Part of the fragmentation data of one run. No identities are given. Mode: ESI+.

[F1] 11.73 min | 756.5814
- ++++ 50-100%: 756.5811
- ++ 5-20%: 184.0521 651.4974 652.4963 667.4881 753.6080 754.5626
- + 0-5%: 100.0809 144.0764 147.0377 162.0975 185.0544 200.1067 236.1326 299.0484 389.2632 428.3170 446.3374 454.3512 472.3542 474.3681 498.3759 528.3693 546.3777 621.4100 653.5072 668.4912 680.5204 681.5361 688.4590 689.4700 690.4763 692.4954 736.6168 752.6129 753.5198

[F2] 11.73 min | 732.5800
- ++++ 50-100%: 732.5798
- ++ 5-20%: 730.5609
- + 0-5%: 91.0208 144.0733 236.1347 428.3347 446.3445 452.3299 456.3736 457.3593 468.3370 472.3557 474.3759 476.3349 477.3407 480.3628 494.3418 496.3615 498.3770 499.3713 500.3918 501.3944 502.3524 505.3707 522.3729 625.4930 626.4870 627.4905 642.4764 643.4868 665.4368 666.5237 729.5291

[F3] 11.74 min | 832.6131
- ++++ 50-100%: 832.6111
- +++ 20-50%: 184.0514
- ++ 5-20%: 727.5312 728.5267
- + 0-5%: 144.0774 185.0551 504.3694 522.3719 528.3652 546.3755 726.5191 729.5376 830.5952

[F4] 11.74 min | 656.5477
- ++++ 50-100%: 446.3429 656.5468
- +++ 20-50%: 447.3437
- ++ 5-20%: 144.0764 236.1338 428.3326
- + 0-5%: 384.3405 429.3398

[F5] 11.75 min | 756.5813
- ++++ 50-100%: 756.5778
- ++ 5-20%: 184.0516 651.4940 667.4913
- + 0-5%: 100.0831 142.9174 144.0775 185.0549 236.1305 239.0818 299.0514 325.2628 428.3303 446.3428 448.3552 472.3730 496.3540 498.3708 515.3635 528.3615 546.3743 548.3901 596.4709 621.4082 650.5099 652.4952 653.5031 654.5080 668.4937 680.5320 688.4598 691.4474 695.4858 744.6182 753.6148 754.5651

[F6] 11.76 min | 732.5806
- ++++ 50-100%: 732.5791
- +++ 20-50%: 730.5665
- ++ 5-20%: 236.1319 626.4872
- + 0-5%: 144.0746 237.1438 446.3436 450.3128 468.3273 471.3504 472.3658 474.3765 475.3775 476.3321 494.3487 496.3534 498.3733 499.3785 500.3881 522.3746 523.3782 627.4974 642.4789 670.4741 729.5152 729.5703

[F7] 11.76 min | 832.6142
- ++++ 50-100%: 832.6121
- +++ 20-50%: 184.0517
- ++ 5-20%: 727.5317
- + 0-5%: 144.0773 185.0571 504.3793 520.3553 522.3754 528.3616 529.3719 726.5248 728.5351 743.5298 830.5868

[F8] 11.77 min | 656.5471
- ++++ 50-100%: 446.3428 656.5466
- ++ 5-20%: 236.1322 428.3278 447.3444
- + 0-5%: 237.1338 429.3305 448.3465

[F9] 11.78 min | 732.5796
- ++++ 50-100%: 732.5803
- +++ 20-50%: 730.5623
- ++ 5-20%: 236.1331 474.3713
- + 0-5%: 93.0357 100.0808 144.0757 162.0907 200.1038 428.3300 429.3313 446.3443 456.3687 468.3231 472.3613 475.3815 478.3485 480.3585 494.3385 495.3396 496.3561 497.3633 498.3745 500.3929 522.3719 523.3830 625.4734 626.4844 627.4805 641.4732 642.4746 643.4830 665.4433 666.4560 671.4771 729.5056

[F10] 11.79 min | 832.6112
- ++++ 50-100%: 832.6142
- +++ 20-50%: 184.0513
- ++ 5-20%: 727.5320
- + 0-5%: 86.0614 185.0566 522.3723 546.3812 726.5144 728.5248 729.5388 830.5779

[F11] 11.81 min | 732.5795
- ++++ 50-100%: 732.5793
- +++ 20-50%: 730.5646
- ++ 5-20%: 626.4901
- + 0-5%: 104.0779 236.1324 428.3283 446.3438 468.3276 472.3604 474.3764 480.3557 494.3530 495.3455 496.3559 498.3799 500.3917 504.3701 505.3678 522.3774 572.4672 625.4754 627.4800 641.4677 642.4755 662.4375 665.4533 670.4717 671.4990 729.5368

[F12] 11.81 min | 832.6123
- ++++ 50-100%: 832.6134
- +++ 20-50%: 184.0520
- ++ 5-20%: 830.5792
- + 0-5%: 522.3766 523.3782 546.3692 726.5259 727.5249 728.5375 771.5239

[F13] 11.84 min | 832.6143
- ++++ 50-100%: 832.6135
- +++ 20-50%: 184.0521
- ++ 5-20%: 727.5286
- + 0-5%: 97.0319 185.0550 186.0596 236.1310 355.0591 522.3749 523.3721 529.3630 546.3804 583.2506 726.5276 728.5318 729.5341 771.5197 830.6014

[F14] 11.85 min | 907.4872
- ++++ 50-100%: 839.4986
- +++ 20-50%: 840.4974 841.5004
- ++ 5-20%: 583.2538 842.4955
- + 0-5%: 299.0490 429.0845 837.4852

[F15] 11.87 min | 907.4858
- ++++ 50-100%: 839.5003
- +++ 20-50%: 840.5004
- ++ 5-20%: 355.0584 583.2552 841.4982
- + 0-5%: 842.4951 907.4853

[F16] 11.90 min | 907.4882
- ++++ 50-100%: 839.4961
- +++ 20-50%: 840.5023 841.5005
- ++ 5-20%: 239.0803 355.0622 429.0855 583.2491
- + 0-5%: 299.0511 430.0810

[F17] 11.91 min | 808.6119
- ++++ 50-100%: 806.5975 808.6138
- +++ 20-50%: 702.5187
- ++ 5-20%: 504.3653 701.5203 703.5197
- + 0-5%: 496.3560 520.3582 718.5165

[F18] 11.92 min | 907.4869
- ++++ 50-100%: 839.4949
- +++ 20-50%: 840.4998
- ++ 5-20%: 299.0482 355.0622 359.0178 429.0855 841.4977
- + 0-5%: 415.0278 583.2515 626.2642 907.4896

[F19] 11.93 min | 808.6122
- ++++ 50-100%: 806.5962 808.6131
- +++ 20-50%: 702.5153
- ++ 5-20%: 522.3751 701.5183 703.5220 805.5734
- + 0-5%: 184.0517 502.3461 718.5166

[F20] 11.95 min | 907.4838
- ++++ 50-100%: 839.4946
- +++ 20-50%: 840.5017 841.4991
- ++ 5-20%: 299.0490 341.0040 355.0583 357.0547 359.0142 360.0265 429.0823 430.0820 907.4800
- + 0-5%: 167.0336 239.0754 356.0645 431.0835 583.2539 625.2631 837.4821 842.5010

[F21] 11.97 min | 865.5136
- ++++ 50-100%: 865.5130
- ++ 5-20%: 583.2521 591.4960 609.2682
- + 0-5%: 230.9771 236.0126 327.2156 329.0161 353.2620 354.2675 584.2457 592.4990 593.5050 610.2807 626.4890 664.4597 695.5065 751.0856 817.5149 818.5242 819.5032 863.4973

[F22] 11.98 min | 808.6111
- ++++ 50-100%: 806.5947 808.6141
- +++ 20-50%: 702.5149
- ++ 5-20%: 184.0518 701.5168 703.5129 805.5847
- + 0-5%: 496.3525 520.3685 522.3715 718.5112 730.5322 746.5068

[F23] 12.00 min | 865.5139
- ++++ 50-100%: 865.5130
- ++ 5-20%: 583.2526 591.4973 609.2692
- + 0-5%: 146.9568 184.0497 230.9765 270.9719 301.1991 327.2168 353.2645 584.2544 585.2508 592.4960 610.2753 619.4758 676.5131 701.5300 728.5831 737.5085 802.5410 817.5244 818.5223 819.5191 821.5421 862.5978 863.4960

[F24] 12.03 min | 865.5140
- ++++ 50-100%: 865.5122
- ++ 5-20%: 583.2498 591.4947 609.2649
- + 0-5%: 146.9556 224.0435 230.9761 270.9779 286.0204 327.2104 353.2554 354.2657 580.2896 583.1901 584.2523 585.2544 592.5091 610.2714 611.2776 619.4613 625.4878 802.5435 817.5093 818.5220 861.6124 862.6182 863.4909 863.6071

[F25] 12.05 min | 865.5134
- ++++ 50-100%: 865.5132
- ++ 5-20%: 583.2501 591.4925 609.2661
- + 0-5%: 130.0214 184.0555 223.0460 270.9701 301.1976 327.2144 353.2574 579.2778 580.2839 584.2524 585.2542 592.4991 593.5224 610.2709 611.2673 625.4769 643.5247 817.5232 818.5220 819.5391 862.6293 863.4949 863.6117

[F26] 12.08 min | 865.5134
- ++++ 50-100%: 865.5134
- ++ 5-20%: 583.2508 591.4998 609.2704
- + 0-5%: 236.0129 270.9706 353.2567 579.2892 584.2582 585.2458 586.2670 592.4999 594.4983 610.2739 611.2802 625.4767 635.4396 643.5236 665.4243 737.5000 817.5130 818.5153 819.5115 862.5659 862.6118 862.7077 863.4934 863.6279

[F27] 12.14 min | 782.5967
- ++++ 50-100%: 782.5966
- ++ 5-20%: 184.0518 779.6270
- + 0-5%: 144.0757 185.0548 236.1315 478.3475 480.3669 496.3614 497.3643 498.3734 500.3908 501.3944 502.3455 514.3711 520.3632 522.3784 523.3798 762.6295 778.6238 780.5572 780.6299

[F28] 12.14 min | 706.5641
- ++++ 50-100%: 706.5634
- ++ 5-20%: 236.1319 446.3444 474.3747
- + 0-5%: 144.0763 162.0881 184.0503 237.1359 428.3325 429.3344 447.3473 450.3165 456.3657 468.3286 469.3291 472.3586 475.3757 478.3487 496.3595 497.3609 704.5470

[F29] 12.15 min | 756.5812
- ++++ 50-100%: 756.5804
- +++ 20-50%: 184.0520
- ++ 5-20%: 753.6097
- + 0-5%: 185.0559 236.1318 446.3427 546.3801 754.5409 754.6124

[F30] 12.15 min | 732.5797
- ++++ 50-100%: 732.5801
- ++ 5-20%: 236.1323 498.3767 730.5632
- + 0-5%: 144.0768 162.0894 184.0500 237.1334 428.3295 446.3430 447.3443 450.3121 452.3299 454.3516 456.3659 468.3280 469.3327 470.3420 471.3421 472.3588 473.3572 474.3761 475.3726 476.3328 478.3457 480.3637 482.3839 494.3448 495.3506 496.3570 497.3638 499.3822 500.3911 501.3975 504.3654 522.3737

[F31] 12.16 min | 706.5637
- ++++ 50-100%: 706.5633
- ++ 5-20%: 236.1328 446.3427 474.3737 496.3583
- + 0-5%: 144.0759 162.0876 184.0524 237.1362 428.3315 447.3478 448.3515 450.3196 456.3647 468.3272 469.3289 475.3784 478.3491 497.3643 704.5470

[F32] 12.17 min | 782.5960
- ++++ 50-100%: 782.5964
- +++ 20-50%: 184.0518
- ++ 5-20%: 779.6257
- + 0-5%: 185.0551 522.3765 778.6243 780.5575 780.6313

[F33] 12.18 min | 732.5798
- ++++ 50-100%: 732.5795
- ++ 5-20%: 236.1324 472.3583 498.3755 730.5644
- + 0-5%: 144.0757 162.0895 184.0525 200.1082 428.3285 446.3443 447.3434 450.3175 452.3347 454.3493 468.3277 469.3318 470.3456 471.3488 473.3612 474.3760 475.3734 478.3479 480.3672 482.3813 494.3429 496.3543 497.3673 499.3784 500.3937 501.3921 504.3625 522.3770 523.3800 642.4790 729.5515

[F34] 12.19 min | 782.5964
- ++++ 50-100%: 184.0516 782.5957
- ++ 5-20%: 185.0546 780.5558
- + 0-5%: 779.6265

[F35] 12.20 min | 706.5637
- ++++ 50-100%: 706.5618
- ++ 5-20%: 184.0511 236.1323 446.3426 474.3756
- + 0-5%: 144.0749 162.0905 185.0562 186.0578 200.9296 226.9298 237.1363 428.3336 447.3430 448.3515 450.3132 456.3640 463.2145 468.3270 469.3289 475.3776 478.3462 479.3530 496.3578 497.3633 548.5029 635.4338 664.4658 704.5340

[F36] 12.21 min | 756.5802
- ++++ 50-100%: 184.0518 756.5798
- ++ 5-20%: 185.0553 667.4954 754.5405
- + 0-5%: 668.4980

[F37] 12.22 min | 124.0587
- ++++ 50-100%: 124.0583
- +++ 20-50%: 83.0259
- ++ 5-20%: 106.0334 107.0305 122.0673
- + 0-5%: 77.0039 79.0172

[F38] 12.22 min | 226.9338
- ++++ 50-100%: 184.1845
- +++ 20-50%: 90.9432 148.0607
- ++ 5-20%: 97.0690 128.1149 158.9391 185.1873 189.0875
- + 0-5%: 69.0322 124.0590 213.0806

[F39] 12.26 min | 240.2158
- ++++ 50-100%: 198.2020
- +++ 20-50%: 240.2140
- ++ 5-20%: 72.0459 83.0522 86.0633 100.0794 125.0801 128.1144 199.2090
- + 0-5%: 97.0663 114.0961

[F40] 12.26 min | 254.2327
- ++++ 50-100%: 212.2192
- +++ 20-50%: 254.2309
- ++ 5-20%: 126.1014 210.2029 213.2238
- + 0-5%: 100.0818 115.9357 212.0933

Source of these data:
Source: Rivulariaceae (cyanobacteria)
Instrument: maXis
Study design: Extracts and solid-phase extraction (SPE) fractions of cyanobacteria (Rivulariaceae) were analysed by LC-MS/MS for molecular networking. The runs include crude extracts, SPE fractions, methanol blanks and QC samples; no treatment comparison is designed.
Method: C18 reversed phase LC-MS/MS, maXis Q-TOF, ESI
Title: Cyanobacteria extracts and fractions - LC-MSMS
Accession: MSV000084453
